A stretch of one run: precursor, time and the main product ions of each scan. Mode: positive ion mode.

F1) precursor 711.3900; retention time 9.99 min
369.1814 = 10000 | 447.1681 = 2703 | 653.3367 = 882 | 123.0412 = 853 | 621.3077 = 578 | 237.1096 = 494 | 181.0829 = 487 | 195.0984 = 465 | 351.1736 = 439 | 223.0936 = 427 |
137.0571 = 360 | 251.1251 = 321 | 209.0793 = 306

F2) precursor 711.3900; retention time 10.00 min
653.3039 = 10000 | 369.1595 = 1068 | 581.2183 = 873 | 693.4471 = 685 | 651.4370 = 524 | 694.3892 = 425 | 597.2349 = 310

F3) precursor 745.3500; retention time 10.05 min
687.2947 = 10000 | 631.2341 = 5591 | 745.3435 = 3770 | 184.0726 = 1119 | 133.0858 = 967 | 655.5563 = 707 | 269.2466 = 527 | 344.7339 = 520 | 170.9742 = 504 | 466.6567 = 499 |
504.5304 = 468 | 109.1476 = 467 | 261.8864 = 462 | 299.3201 = 451 | 564.2126 = 443 | 272.0984 = 417 | 285.2598 = 406

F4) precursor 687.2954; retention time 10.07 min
631.2341 = 10000 | 575.1713 = 9038 | 387.1479 = 7812 | 331.0857 = 3359 | 198.9918 = 2659 | 519.1088 = 1934 | 687.2963 = 1887 | 239.0466 = 343

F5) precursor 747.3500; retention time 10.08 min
689.3845 = 10000 | 688.4625 = 4216 | 687.3862 = 1716 | 729.6570 = 1613 | 739.2401 = 1027 | 617.4440 = 842 | 730.6588 = 616 | 728.9473 = 442 | 659.4124 = 337

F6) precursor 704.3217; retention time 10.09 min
695.3231 = 10000 | 687.3177 = 6338 | 696.0497 = 2429 | 569.1309 = 689

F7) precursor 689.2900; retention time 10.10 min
633.2324 = 10000 | 577.1695 = 7314 | 389.1450 = 5679 | 632.2366 = 2888 | 689.2950 = 2389 | 576.1740 = 2078 | 333.0822 = 1992 | 200.9886 = 1606 | 388.1511 = 1578 | 521.1066 = 1320 |
387.1476 = 1139 | 198.9918 = 677 | 575.1720 = 557 | 332.0887 = 500 | 331.0853 = 487 | 520.1117 = 380 | 631.2318 = 318

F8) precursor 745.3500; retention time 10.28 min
727.6171 = 10000 | 728.6157 = 4811 | 685.5425 = 4364 | 615.4453 = 3549 | 686.6547 = 2371 | 687.4289 = 1889 | 671.3257 = 1393 | 726.6371 = 1216 | 557.3241 = 1103 | 443.3146 = 1060 |
657.4422 = 1001 | 713.5140 = 893 | 184.1099 = 794 | 541.3593 = 790 | 575.4980 = 721 | 369.2954 = 703 | 499.3460 = 699 | 515.3339 = 699

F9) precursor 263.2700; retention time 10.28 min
132.1379 = 10000 | 104.9918 = 900 | 245.2257 = 733 | 245.1526 = 732 | 217.1585 = 393 | 123.0801 = 382 | 203.1059 = 381 | 245.1173 = 379 | 109.1006 = 368 | 123.1164 = 342 |
137.0954 = 333 | 95.0849 = 321

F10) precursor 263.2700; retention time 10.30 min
132.1266 = 10000 | 245.1950 = 2808 | 217.2419 = 352 | 203.1425 = 350

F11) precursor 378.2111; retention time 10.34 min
360.1756 = 10000 | 361.2632 = 8587 | 99.0575 = 5514 | 141.1498 = 4328 | 115.0568 = 3963 | 157.1885 = 3845 | 111.0329 = 3836 | 248.2073 = 3347 | 113.0828 = 3144 | 101.1087 = 3121 |
97.1283 = 3101 | 318.2849 = 2540 | 142.1745 = 2147 | 343.2254 = 1961 | 342.1170 = 1729 | 131.1598 = 1616 | 171.1205 = 1576 | 274.1770 = 1575

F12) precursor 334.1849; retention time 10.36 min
317.1566 = 10000 | 316.3293 = 8181 | 169.0985 = 4233 | 97.0579 = 4172 | 171.1149 = 3973 | 113.0151 = 3260 | 299.2004 = 3164 | 101.1314 = 2880 | 157.1172 = 2681 | 99.1175 = 2279 |
274.1960 = 1775 | 141.0803 = 1756 | 149.1345 = 1694 | 123.1409 = 1632 | 115.1357 = 1549 | 109.1123 = 1543 | 167.0668 = 1449 | 111.1094 = 1411

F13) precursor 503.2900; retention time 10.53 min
485.4198 = 10000 | 486.2581 = 4374 | 467.4806 = 2902 | 443.2757 = 1965 | 484.6867 = 1654 | 415.3656 = 1272 | 445.3174 = 868 | 459.2318 = 676 | 495.2490 = 667 | 373.3096 = 627 |
468.2203 = 618 | 457.4464 = 607 | 265.2229 = 586 | 471.3426 = 566 | 449.3958 = 555 | 327.1152 = 545 | 313.2556 = 533 | 361.2008 = 530

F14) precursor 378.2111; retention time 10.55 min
361.2094 = 10000 | 360.3427 = 8304 | 99.0361 = 7052 | 115.0935 = 4644 | 157.0770 = 3796 | 113.0280 = 3549 | 248.1330 = 3503 | 97.1163 = 3382 | 123.1183 = 2927 | 141.1578 = 2841 |
111.0921 = 2736 | 318.1599 = 2030 | 343.2527 = 1910 | 101.1037 = 1898 | 359.6779 = 1704 | 231.1131 = 1670 | 109.1236 = 1654 | 139.1318 = 1531

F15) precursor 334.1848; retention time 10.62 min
317.2137 = 10000 | 316.3275 = 4036 | 299.3047 = 2078 | 171.0869 = 1852 | 97.1334 = 1845 | 101.1405 = 1819 | 113.0610 = 1512 | 99.0778 = 1393 | 169.0726 = 1328 | 149.1210 = 1230 |
167.1247 = 1218 | 115.1314 = 1205 | 157.1730 = 1174 | 111.1200 = 1062 | 274.2321 = 837 | 204.1984 = 800 | 95.0761 = 660 | 137.1365 = 600

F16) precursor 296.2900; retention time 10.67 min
279.2666 = 10000 | 261.2764 = 5679 | 278.3374 = 654 | 198.1824 = 445 | 149.1352 = 393 | 226.2726 = 382 | 240.2370 = 371 | 212.1739 = 357 | 177.1656 = 347 | 163.1759 = 344 |
184.1922 = 326

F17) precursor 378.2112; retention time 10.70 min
360.1697 = 10000 | 361.1889 = 7161 | 99.0788 = 5882 | 115.1213 = 5280 | 113.0848 = 4121 | 157.1657 = 4027 | 141.1243 = 3447 | 343.1993 = 3267 | 123.1363 = 3154 | 248.1126 = 2720 |
318.1731 = 2695 | 97.0438 = 2604 | 342.3033 = 1854 | 111.1107 = 1743 | 171.1024 = 1370 | 137.1270 = 1326 | 320.2220 = 1325 | 319.1289 = 1312

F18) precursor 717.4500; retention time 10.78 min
700.4744 = 10000 | 644.4284 = 2344 | 699.5333 = 1221 | 191.1638 = 657 | 532.1683 = 585 | 643.7570 = 373

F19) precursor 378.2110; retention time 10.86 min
360.2021 = 10000 | 361.1552 = 6592 | 99.0743 = 5988 | 115.0565 = 5424 | 97.0943 = 4689 | 157.1191 = 4554 | 113.1102 = 3338 | 248.1228 = 3338 | 123.1283 = 2956 | 141.1463 = 2537 |
195.2060 = 2189 | 318.1744 = 2075 | 343.2025 = 1799 | 139.1831 = 1667 | 142.1149 = 1598 | 137.1151 = 1521 | 95.1260 = 1343 | 109.0790 = 1275

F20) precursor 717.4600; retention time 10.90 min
700.4800 = 10000 | 644.4276 = 2059 | 699.5683 = 1116 | 191.1328 = 542 | 532.2721 = 417

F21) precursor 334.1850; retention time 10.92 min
317.2634 = 10000 | 316.3314 = 4794 | 169.0695 = 2300 | 170.8978 = 2139 | 113.0618 = 2065 | 101.1047 = 2013 | 97.1252 = 1927 | 157.1409 = 1654 | 115.1557 = 1646 | 299.1617 = 1623 |
149.0542 = 1591 | 167.1483 = 1200 | 204.2528 = 1194 | 99.1388 = 1158 | 215.1206 = 967 | 123.1660 = 937 | 131.0698 = 888 | 155.1492 = 881

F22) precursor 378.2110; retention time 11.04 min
360.0632 = 10000 | 361.1088 = 7701 | 113.0620 = 4329 | 99.0198 = 4295 | 97.1196 = 4159 | 115.0929 = 3925 | 123.0111 = 3202 | 248.2329 = 3138 | 141.0869 = 2662 | 157.0428 = 2436 |
111.0603 = 2195 | 101.0159 = 2072 | 318.2206 = 1767 | 343.0150 = 1569 | 231.1429 = 1279 | 95.0925 = 1198 | 109.0337 = 1106 | 332.3483 = 1104

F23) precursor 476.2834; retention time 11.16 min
459.3358 = 10000 | 460.2778 = 4536 | 445.3245 = 2368 | 417.3296 = 2266 | 458.4806 = 1582 | 419.3747 = 1415 | 389.3751 = 1072 | 441.2773 = 1057 | 442.2189 = 713 | 347.1979 = 707 |
363.2038 = 668 | 415.4698 = 655 | 319.1200 = 595 | 468.1095 = 503 | 123.0450 = 481 | 377.3223 = 478 | 433.3352 = 435 | 468.9385 = 434

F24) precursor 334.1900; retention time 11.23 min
317.1768 = 10000 | 316.1694 = 7214 | 101.1013 = 2857 | 299.1860 = 2395 | 115.1349 = 2105 | 113.0303 = 1965 | 99.0654 = 1942 | 171.1668 = 1922 | 157.1225 = 1851 | 169.0203 = 1816 |
167.0665 = 1502 | 111.1223 = 1430 | 109.1078 = 1354 | 123.1126 = 1045 | 141.1197 = 975 | 149.1419 = 942 | 204.0832 = 920 | 215.1143 = 920

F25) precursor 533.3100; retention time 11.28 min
515.2452 = 10000 | 473.2516 = 3468 | 516.2417 = 3431 | 524.7147 = 2648 | 403.1858 = 2407 | 475.3307 = 1975 | 497.2985 = 1775 | 445.1129 = 1729 | 498.2723 = 1263 | 489.3240 = 972 |
457.2572 = 943 | 419.3799 = 942 | 487.4436 = 933 | 459.3243 = 900 | 433.3402 = 831 | 343.1427 = 663 | 435.3218 = 597 | 327.2484 = 590

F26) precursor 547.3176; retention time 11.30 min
529.4266 = 10000 | 530.2973 = 4012 | 487.2703 = 3317 | 528.6489 = 2413 | 489.2935 = 1998 | 417.2773 = 1669 | 459.2869 = 1507 | 512.3504 = 1247 | 511.4713 = 1105 | 538.5372 = 925 |
503.3927 = 866 | 473.3223 = 843 | 485.4966 = 780 | 501.3751 = 755 | 471.3312 = 718 | 357.3037 = 617 | 475.1502 = 584 | 359.0205 = 548

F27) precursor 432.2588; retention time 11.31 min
415.2210 = 10000 | 416.2462 = 8237 | 373.1087 = 2217 | 375.2782 = 1702 | 397.2790 = 1327 | 398.3079 = 1235 | 303.1881 = 958 | 322.9412 = 840 | 320.9727 = 824 | 313.3500 = 812 |
312.3450 = 757 | 392.4494 = 731 | 345.1878 = 717 | 389.2372 = 707 | 319.1811 = 689 | 387.3214 = 677 | 359.3105 = 617 | 377.2585 = 610

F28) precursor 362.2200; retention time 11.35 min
345.1949 = 10000 | 344.2314 = 2925 | 99.0420 = 1307 | 113.0472 = 1189 | 97.0941 = 1156 | 327.1938 = 927 | 157.0746 = 913 | 123.0448 = 723 | 141.1366 = 693 | 111.1309 = 672 |
285.2330 = 598 | 232.0204 = 569 | 302.3128 = 569 | 326.2875 = 535 | 181.2217 = 498 | 215.1764 = 484 | 304.2379 = 450 | 318.3656 = 350

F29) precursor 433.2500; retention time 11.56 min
415.3495 = 10000 | 416.2510 = 8457 | 373.2098 = 2078 | 397.3005 = 1861 | 375.2463 = 1549 | 313.3144 = 1166 | 387.4735 = 1139 | 389.3452 = 1102 | 333.2400 = 1030 | 398.3352 = 983 |
414.3688 = 920 | 321.0962 = 908 | 345.2392 = 881 | 319.1990 = 714 | 303.2736 = 680 | 371.2368 = 670 | 288.9842 = 644 | 405.3341 = 636

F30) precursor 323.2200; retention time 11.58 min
263.1251 = 10000 | 209.0783 = 7665 | 305.1727 = 3982 | 123.0415 = 3563

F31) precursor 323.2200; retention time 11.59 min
305.2468 = 10000 | 263.1937 = 3759 | 265.2382 = 1911 | 209.1207 = 1708 | 277.1895 = 1601 | 235.1779 = 1427 | 123.1459 = 1157 | 287.2675 = 1052 | 193.1306 = 930 | 179.2317 = 871 |
223.0829 = 854 | 137.1119 = 724 | 261.1828 = 660 | 281.1971 = 531 | 295.3111 = 495 | 249.0992 = 492 | 165.1332 = 465 | 195.2035 = 447

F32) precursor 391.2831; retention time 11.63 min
280.1234 = 10000 | 148.9960 = 9688 | 391.2796 = 8315 | 279.1684 = 5220 | 150.0044 = 4871 | 113.1077 = 4690 | 262.1381 = 3250 | 375.2108 = 2314 | 374.3456 = 2191 | 114.1275 = 2146 |
71.0948 = 2129 | 167.0054 = 1628 | 261.1846 = 1053 | 168.0861 = 824 | 357.2062 = 753 | 99.0125 = 589 | 97.1312 = 436 | 115.0367 = 418

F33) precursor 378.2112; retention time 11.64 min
360.3529 = 10000 | 361.1916 = 6997 | 99.1256 = 5874 | 115.0517 = 4887 | 157.0442 = 4216 | 248.2684 = 3757 | 113.1544 = 3691 | 123.1222 = 3109 | 141.0654 = 2990 | 101.1184 = 2852 |
97.0467 = 2647 | 318.2379 = 2374 | 111.0897 = 2208 | 109.1475 = 1798 | 343.2632 = 1757 | 142.1577 = 1460 | 311.2665 = 1432 | 191.1493 = 1099

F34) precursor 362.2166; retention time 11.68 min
345.1615 = 10000 | 362.2142 = 8602 | 344.3926 = 2889 | 99.1210 = 1918 | 113.1386 = 1585 | 97.1366 = 1507 | 157.0987 = 1303 | 101.0165 = 978 | 123.1336 = 959 | 327.2668 = 919 |
111.1189 = 906 | 302.2472 = 654 | 181.1427 = 553 | 214.9623 = 419 | 232.0429 = 419 | 295.3189 = 411 | 299.1140 = 380 | 95.1222 = 346

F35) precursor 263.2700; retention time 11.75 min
132.1380 = 10000 | 245.1528 = 692 | 104.9919 = 682 | 245.2260 = 553 | 137.0958 = 393 | 123.0801 = 380 | 245.1166 = 366 | 217.1586 = 344 | 203.1063 = 316

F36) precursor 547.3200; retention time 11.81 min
529.4413 = 10000 | 530.3240 = 3396 | 487.3877 = 1847 | 417.2381 = 1832 | 489.2671 = 1798 | 528.3709 = 1491 | 459.3353 = 1134 | 511.3148 = 944 | 503.3782 = 747 | 473.3705 = 734 |
512.4047 = 696 | 501.4193 = 688 | 433.4246 = 642 | 538.3425 = 552 | 445.3904 = 478 | 343.3015 = 381 | 485.3213 = 380 | 361.3823 = 374

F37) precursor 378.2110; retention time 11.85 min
360.3391 = 10000 | 99.0749 = 8458 | 361.3012 = 7892 | 115.1374 = 4310 | 113.1449 = 3946 | 156.9933 = 3706 | 97.1312 = 3396 | 123.1450 = 2915 | 111.1273 = 2690 | 343.2460 = 2573 |
101.1276 = 2320 | 318.1842 = 1965 | 342.4203 = 1771 | 95.1333 = 1740 | 248.1882 = 1601 | 231.2189 = 1600 | 141.1244 = 1475 | 332.3045 = 1429

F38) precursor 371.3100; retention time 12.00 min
259.1768 = 10000 | 129.0188 = 3215 | 241.1515 = 2891 | 147.0047 = 2634 | 353.2287 = 1733 | 111.0210 = 752 | 311.1791 = 522 | 283.1924 = 409 | 177.1014 = 349 | 354.2166 = 335 |
255.2193 = 300

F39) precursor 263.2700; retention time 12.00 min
132.1379 = 10000 | 104.9919 = 875 | 245.1529 = 767 | 245.2258 = 531 | 217.1584 = 410 | 245.1165 = 372 | 203.1062 = 325

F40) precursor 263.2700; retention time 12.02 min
132.1684 = 10000 | 245.1816 = 2083 | 205.1673 = 327

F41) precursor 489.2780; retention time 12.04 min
471.3893 = 10000 | 377.1350 = 4895 | 472.2370 = 3883 | 480.8653 = 3462 | 317.2064 = 3330 | 470.4815 = 1220 | 431.2216 = 1110 | 429.1517 = 932 | 454.3198 = 835 | 453.3360 = 808 |
401.3055 = 784 | 359.1650 = 718 | 415.1985 = 547 | 445.4607 = 488 | 433.2663 = 455 | 457.4058 = 435 | 335.2233 = 423 | 479.9495 = 398

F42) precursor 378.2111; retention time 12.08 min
360.2100 = 10000 | 361.2808 = 7217 | 113.0483 = 4712 | 115.0313 = 4345 | 123.1494 = 3174 | 248.1916 = 2995 | 157.1236 = 2880 | 101.1312 = 2317 | 141.1705 = 2235 | 111.0837 = 2140 |
318.2757 = 1842 | 109.1354 = 1488 | 343.1832 = 1215 | 332.3057 = 908 | 342.2954 = 880 | 231.1260 = 829 | 301.2906 = 827 | 125.1330 = 813

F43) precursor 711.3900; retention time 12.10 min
653.3405 = 10000 | 693.3674 = 4336 | 341.3540 = 2729 | 623.5046 = 2588 | 651.1439 = 2360 | 581.5067 = 2355 | 459.3657 = 2101 | 667.5735 = 1899 | 385.3852 = 1886 | 309.2961 = 1160 |
397.1647 = 1125 | 353.2374 = 1025 | 467.2991 = 1017 | 694.4363 = 972 | 637.4446 = 925 | 351.2467 = 911 | 409.3071 = 800 | 635.5042 = 788

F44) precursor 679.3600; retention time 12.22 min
661.4655 = 10000 | 662.4493 = 6741 | 549.3988 = 4913 | 619.3878 = 4880 | 621.4914 = 4059 | 591.4084 = 3047 | 519.3459 = 2657 | 623.5993 = 2657 | 421.3095 = 2645 | 435.3318 = 2555 |
309.2865 = 2259 | 475.3897 = 1923 | 479.3498 = 1610 | 321.2769 = 1549 | 507.3245 = 1524 | 449.4637 = 1450 | 575.3147 = 1439 | 667.9793 = 1433

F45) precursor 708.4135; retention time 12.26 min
621.4261 = 10000 | 690.3853 = 4608 | 691.5095 = 4395 | 648.3866 = 2651 | 672.5319 = 2427 | 520.1223 = 2367 | 594.3563 = 2068 | 578.3845 = 1997 | 337.0103 = 1577 | 493.2704 = 1458 |
334.1696 = 1445 | 548.5149 = 1332 | 662.5212 = 1291 | 331.2491 = 1260 | 464.1097 = 1232 | 607.5596 = 1225 | 484.2557 = 1140 | 525.3447 = 1035

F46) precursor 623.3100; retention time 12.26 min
623.3152 = 10000 | 434.1564 = 5939 | 433.1530 = 3953 | 435.1589 = 1211 | 147.1166 = 751 | 244.9968 = 687 | 377.0906 = 656 | 378.0942 = 622 | 148.1200 = 419 | 295.1085 = 345 |
296.1123 = 298 | 189.1633 = 287 | 321.0278 = 275 | 566.2504 = 271 | 239.0466 = 241 | 223.0515 = 214 | 190.1667 = 194 | 510.1871 = 189

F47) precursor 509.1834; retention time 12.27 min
453.1280 = 10000 | 223.0440 = 1191 | 279.1283 = 858 | 397.0426 = 417

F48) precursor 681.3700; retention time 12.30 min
622.3489 = 10000 | 621.3305 = 4517 | 663.4237 = 2184 | 500.4470 = 1421 | 262.2026 = 1293 | 551.4203 = 1158 | 673.0078 = 1124 | 639.4116 = 834 | 593.4874 = 748 | 607.3565 = 743 |
672.3123 = 673 | 377.2035 = 649 | 567.2723 = 634 | 465.2887 = 604 | 664.3944 = 601 | 493.2129 = 596 | 421.3257 = 587 | 337.1659 = 550

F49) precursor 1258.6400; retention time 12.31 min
1191.1205 = 10000 | 942.3907 = 7675 | 846.0672 = 6951 | 1073.6034 = 6479 | 803.0008 = 5890 | 1086.4055 = 5459 | 1101.8998 = 5328 | 834.6896 = 5306 | 1117.2365 = 5274 | 516.0473 = 5045 |
1140.6934 = 4919 | 903.4427 = 4305 | 338.3308 = 4134 | 1242.3810 = 3919 | 816.5083 = 3916 | 938.8372 = 3905 | 652.0178 = 3793 | 1214.5995 = 3602

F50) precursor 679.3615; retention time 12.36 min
661.4393 = 10000 | 662.5396 = 5981 | 549.6011 = 5790 | 635.4248 = 5424 | 619.5682 = 5062 | 521.2977 = 4733 | 591.6257 = 3502 | 567.2359 = 3357 | 223.1803 = 2879 | 343.3511 = 2557 |
465.0679 = 2505 | 550.7111 = 2450 | 398.3439 = 2211 | 479.2993 = 2155 | 623.3411 = 2138 | 483.3651 = 2136 | 445.4447 = 2002 | 431.2531 = 1982

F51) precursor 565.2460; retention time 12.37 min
509.2283 = 10000 | 335.1957 = 1481 | 271.2054 = 879 | 453.1601 = 584 | 279.1207 = 475 | 241.2240 = 411 | 215.1715 = 375

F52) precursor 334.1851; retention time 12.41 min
317.1769 = 10000 | 316.2116 = 5172 | 101.0673 = 3437 | 97.0824 = 3398 | 171.1882 = 2995 | 169.0905 = 2380 | 157.1648 = 1968 | 113.1395 = 1918 | 99.0849 = 1870 | 115.0303 = 1817 |
109.1473 = 1635 | 155.1374 = 1588 | 123.1247 = 1467 | 299.2532 = 1413 | 149.1293 = 1365 | 274.2382 = 1315 | 111.1354 = 1293 | 141.1635 = 1184

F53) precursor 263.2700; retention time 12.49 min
132.1380 = 10000 | 104.9919 = 806 | 245.1527 = 606 | 245.2256 = 460 | 245.1160 = 377

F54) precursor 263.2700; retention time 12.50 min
132.1189 = 10000 | 245.1723 = 2493

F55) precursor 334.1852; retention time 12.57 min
317.2125 = 10000 | 316.1342 = 5637 | 97.1279 = 3563 | 299.1518 = 2589 | 99.0706 = 2354 | 171.0899 = 2196 | 169.1738 = 2075 | 109.0725 = 2074 | 115.0907 = 1998 | 157.1381 = 1592 |
113.0548 = 1530 | 215.2363 = 1504 | 149.0176 = 1295 | 139.0461 = 1277 | 167.1284 = 1214 | 204.1833 = 953 | 276.2305 = 844 | 292.2746 = 835

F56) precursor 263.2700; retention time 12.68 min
132.1203 = 10000 | 245.1888 = 2269 | 146.1109 = 314

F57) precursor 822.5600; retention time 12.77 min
804.6476 = 10000 | 763.5741 = 1447 | 604.3576 = 1069

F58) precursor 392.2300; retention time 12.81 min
149.1022 = 10000 | 280.2256 = 7292 | 375.2124 = 5913 | 374.3197 = 5616 | 113.0868 = 4755 | 279.0300 = 4167 | 150.0649 = 4146 | 357.1858 = 2099 | 262.1357 = 1926 | 71.0589 = 1742 |
157.0841 = 1682 | 167.0138 = 1590 | 341.3275 = 1080 | 168.1039 = 930 | 123.1630 = 861 | 334.3645 = 797 | 346.2693 = 751 | 356.2298 = 731

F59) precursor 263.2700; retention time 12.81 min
132.1380 = 10000 | 104.9920 = 1027 | 245.1529 = 756 | 245.2262 = 454 | 245.1169 = 412 | 123.0803 = 361

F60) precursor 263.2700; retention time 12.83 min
132.1113 = 10000 | 245.1483 = 2186

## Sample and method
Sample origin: Homo sapiens
MS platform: LTQ Velos ETD
Method: LC-MS/MS lipidomics, positive mode
Material: blood plasma
Study: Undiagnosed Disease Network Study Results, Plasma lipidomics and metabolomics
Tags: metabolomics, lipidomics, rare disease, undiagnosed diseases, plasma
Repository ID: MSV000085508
